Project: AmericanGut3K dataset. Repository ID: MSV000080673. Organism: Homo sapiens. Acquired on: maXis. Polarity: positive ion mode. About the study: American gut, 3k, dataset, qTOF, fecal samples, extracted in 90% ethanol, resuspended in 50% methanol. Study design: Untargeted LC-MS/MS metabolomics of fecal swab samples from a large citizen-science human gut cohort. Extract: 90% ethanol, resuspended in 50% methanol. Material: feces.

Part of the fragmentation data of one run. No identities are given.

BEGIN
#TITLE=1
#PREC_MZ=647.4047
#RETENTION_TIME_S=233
Product m/z  Int. %
89.0599  9
133.0851  8
177.1128  5
197.1176  5
215.1276  100
216.1302  8
241.1425  4
259.1543  11
303.1791  12
347.2065  6
611.3621  13
612.3629  5
629.3756  16
630.3845  5
647.4030  34
END

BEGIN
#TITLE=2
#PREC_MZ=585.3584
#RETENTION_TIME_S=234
Product m/z  Int. %
89.0596  27
102.0685  18
133.0833  43
134.0894  8
146.0941  10
166.0900  17
175.0996  8
177.1106  28
190.1164  8
199.1267  27
215.1273  100
216.1330  22
229.1522  8
270.8398  10
303.1783  16
393.2121  8
567.3327  16
585.3500  27
END

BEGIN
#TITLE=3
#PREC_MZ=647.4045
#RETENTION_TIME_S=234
Product m/z  Int. %
89.0592  11
133.0871  6
197.1178  6
215.1273  100
216.1304  9
259.1541  14
303.1788  13
347.2070  5
611.3629  12
629.3732  11
647.4040  22
END

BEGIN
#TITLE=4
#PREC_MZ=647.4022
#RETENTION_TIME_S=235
Product m/z  Int. %
89.0594  10
133.0846  11
215.1276  100
216.1312  15
241.1415  5
259.1516  13
303.1780  13
347.2097  4
611.3627  9
629.3754  15
647.4073  28
END

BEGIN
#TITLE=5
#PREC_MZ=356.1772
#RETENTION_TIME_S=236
Product m/z  Int. %
91.0554  9
96.0458  9
133.0639  11
163.0239  9
163.0547  12
189.0722  9
207.1455  10
215.1321  26
220.9373  9
223.0393  9
228.9764  10
236.9653  9
271.1291  30
277.0978  16
321.1950  10
354.1569  11
354.6660  10
356.1799  100
END

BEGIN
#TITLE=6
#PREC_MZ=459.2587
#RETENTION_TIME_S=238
Product m/z  Int. %
131.0869  3
133.0844  3
135.0814  4
139.1158  4
144.0768  3
155.1042  3
177.1127  3
188.0783  3
199.1401  4
233.9172  4
245.1720  3
263.1486  4
279.1399  3
329.1927  3
368.0764  4
377.1927  3
393.1819  3
459.2554  100
END

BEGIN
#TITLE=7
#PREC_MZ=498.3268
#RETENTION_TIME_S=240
Product m/z  Int. %
89.0577  9
115.0720  6
133.0850  13
177.1125  6
199.1327  100
200.1362  20
230.1529  4
243.1643  4
331.2144  12
378.0397  4
407.1859  5
412.9161  4
419.2757  8
463.2888  20
464.2893  8
465.3101  5
493.5227  6
498.3212  19
END

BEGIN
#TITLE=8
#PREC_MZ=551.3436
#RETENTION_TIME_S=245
Product m/z  Int. %
89.0586  29
133.0869  23
155.0172  7
155.1005  28
168.1107  9
177.1099  19
199.1321  100
200.1348  23
221.1418  12
225.1550  8
229.1435  16
243.1358  8
243.1560  14
305.9869  8
309.1767  10
548.3086  72
549.2789  13
549.3223  26
END

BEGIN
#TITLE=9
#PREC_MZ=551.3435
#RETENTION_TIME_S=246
Product m/z  Int. %
103.0356  5
133.0874  4
199.1323  100
200.1329  11
211.1389  4
223.1220  4
272.0117  4
285.0288  6
331.2128  7
349.1812  5
363.3487  5
494.1828  5
519.2548  5
548.3080  24
549.3126  28
END

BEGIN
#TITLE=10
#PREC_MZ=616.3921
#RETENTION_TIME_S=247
Product m/z  Int. %
89.0585  26
133.0842  17
177.1137  25
204.9727  13
227.9273  12
229.1417  100
230.1484  17
245.9389  12
246.9236  12
254.1465  10
273.1737  13
289.9425  23
309.9526  10
317.1987  11
581.3395  12
599.3686  36
600.3735  11
616.3947  77
END

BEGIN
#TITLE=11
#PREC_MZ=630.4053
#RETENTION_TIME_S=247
Product m/z  Int. %
89.0612  19
133.0867  11
177.1117  9
199.1317  90
200.1342  5
221.1455  4
229.1424  4
243.1562  5
335.1131  4
595.3653  12
596.3818  6
630.4062  100
END

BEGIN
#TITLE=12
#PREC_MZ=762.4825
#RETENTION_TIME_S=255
Product m/z  Int. %
89.0570  16
102.0671  5
133.0671  6
133.0881  10
140.0658  5
159.1180  9
199.1318  100
200.1382  16
217.0173  6
259.1434  5
308.1841  5
322.1572  6
349.1871  6
548.3151  5
687.4606  5
691.0910  5
760.4764  8
762.4801  59
END

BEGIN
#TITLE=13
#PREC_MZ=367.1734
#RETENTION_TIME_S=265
Product m/z  Int. %
105.0743  10
111.0746  9
133.0717  10
155.1048  11
166.1338  11
171.0301  12
173.1264  9
225.1488  9
273.9734  9
279.0815  9
307.1578  46
308.1647  12
309.1593  9
349.2564  12
361.9879  9
365.1958  21
365.2678  9
367.1763  100
END

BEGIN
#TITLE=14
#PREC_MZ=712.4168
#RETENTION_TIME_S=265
Product m/z  Int. %
81.0730  7
102.8989  9
168.1106  10
193.0510  11
336.9689  7
349.1983  7
473.1416  7
556.2084  8
569.2372  8
591.3315  7
606.6298  8
617.3596  7
627.4272  7
634.3297  7
699.4055  6
709.3894  8
710.3873  7
712.4227  100
END

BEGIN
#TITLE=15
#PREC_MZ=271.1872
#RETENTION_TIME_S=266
Product m/z  Int. %
81.0732  5
82.0720  8
144.9895  8
151.1128  9
151.9446  8
152.1140  9
168.1083  10
168.8650  9
203.0536  9
223.1726  13
247.8594  7
250.9431  14
254.2117  12
261.1346  8
271.1876  100
END

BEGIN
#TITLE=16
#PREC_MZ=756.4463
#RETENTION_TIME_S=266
Product m/z  Int. %
89.0590  7
137.1339  8
177.1086  7
193.0380  7
210.1130  7
341.2061  7
357.2875  8
385.0964  18
385.1302  7
397.1936  7
413.2556  11
429.1208  16
430.1170  9
586.3035  8
598.0903  8
753.9458  7
754.3963  8
756.4453  100
END

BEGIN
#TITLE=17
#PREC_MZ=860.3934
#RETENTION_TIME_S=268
Product m/z  Int. %
89.0584  30
177.0517  20
177.1107  29
213.1259  15
215.1252  14
238.0866  19
341.0657  24
359.0786  26
364.1562  14
385.0901  69
386.0968  15
429.1166  90
467.1832  14
473.1333  20
627.8275  15
734.9727  15
857.4260  37
860.3909  100
END

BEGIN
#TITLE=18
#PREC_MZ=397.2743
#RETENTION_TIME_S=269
Product m/z  Int. %
121.1083  10
133.0887  10
133.9693  6
143.1057  6
157.1001  7
162.9558  6
171.0050  6
175.1102  6
237.0759  8
277.1379  13
285.0837  9
287.1416  7
353.0330  7
357.2825  12
365.1824  8
395.1702  18
395.2199  10
397.2698  100
END

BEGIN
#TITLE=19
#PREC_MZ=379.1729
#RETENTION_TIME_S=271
Product m/z  Int. %
89.0591  3
109.1032  3
121.1003  4
141.1171  3
159.1146  5
163.1439  3
177.1306  6
181.1225  5
184.0771  4
241.1439  3
261.1541  3
301.1648  5
301.2068  5
310.1372  3
319.1385  4
319.1955  3
321.1715  7
379.1724  100
END

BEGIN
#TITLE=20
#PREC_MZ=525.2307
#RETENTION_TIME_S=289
Product m/z  Int. %
88.0443  4
133.0990  4
145.0988  7
171.1365  5
177.1140  5
203.1453  4
241.1387  6
301.1603  4
345.1718  13
405.1850  8
465.2074  12
466.2097  7
479.8593  5
522.3223  5
523.2340  7
523.2790  6
523.3416  5
525.2347  100
END

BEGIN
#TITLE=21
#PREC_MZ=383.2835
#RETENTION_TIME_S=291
Product m/z  Int. %
171.1378  100
172.1412  11
365.2528  13
END

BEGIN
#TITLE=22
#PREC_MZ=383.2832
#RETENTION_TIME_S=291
Product m/z  Int. %
171.1376  100
172.1409  12
365.2533  14
END

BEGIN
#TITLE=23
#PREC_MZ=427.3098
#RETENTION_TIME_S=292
Product m/z  Int. %
171.1377  100
172.1416  12
409.2791  15
END

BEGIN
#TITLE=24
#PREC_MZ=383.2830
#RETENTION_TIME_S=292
Product m/z  Int. %
171.1378  100
172.1403  12
365.2532  11
366.2550  4
END

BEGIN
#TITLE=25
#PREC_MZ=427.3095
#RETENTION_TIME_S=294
Product m/z  Int. %
171.1379  100
172.1409  13
409.2802  15
END

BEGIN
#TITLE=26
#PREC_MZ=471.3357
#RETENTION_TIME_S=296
Product m/z  Int. %
171.1377  100
172.1413  12
453.3053  17
454.3085  5
471.3344  4
END

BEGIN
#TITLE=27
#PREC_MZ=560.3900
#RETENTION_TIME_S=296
Product m/z  Int. %
89.0597  5
133.0860  6
171.1377  100
172.1411  11
541.3582  27
542.3618  7
558.3848  58
END

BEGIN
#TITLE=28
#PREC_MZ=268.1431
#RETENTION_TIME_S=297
Product m/z  Int. %
106.8810  3
139.0528  6
145.0217  3
171.1385  31
174.0665  4
181.0420  3
183.0770  5
185.0735  4
189.0394  7
196.0832  10
205.0917  20
207.0531  20
233.0650  4
247.2266  4
251.0846  9
265.0941  3
266.2467  4
268.1428  100
END

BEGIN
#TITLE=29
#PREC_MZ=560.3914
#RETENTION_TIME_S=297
Product m/z  Int. %
89.0595  6
133.0852  6
171.1376  100
172.1414  11
541.3586  27
542.3622  8
558.3850  56
END

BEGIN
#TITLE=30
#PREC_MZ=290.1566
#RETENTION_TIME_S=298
Product m/z  Int. %
109.1001  3
139.0513  4
152.0605  2
161.0626  14
163.0270  8
171.1378  22
174.0719  5
175.0809  2
181.0361  3
183.0775  5
189.0445  4
196.0836  4
207.0516  4
227.0991  3
233.0713  10
251.0789  8
277.0953  3
290.1559  100
END
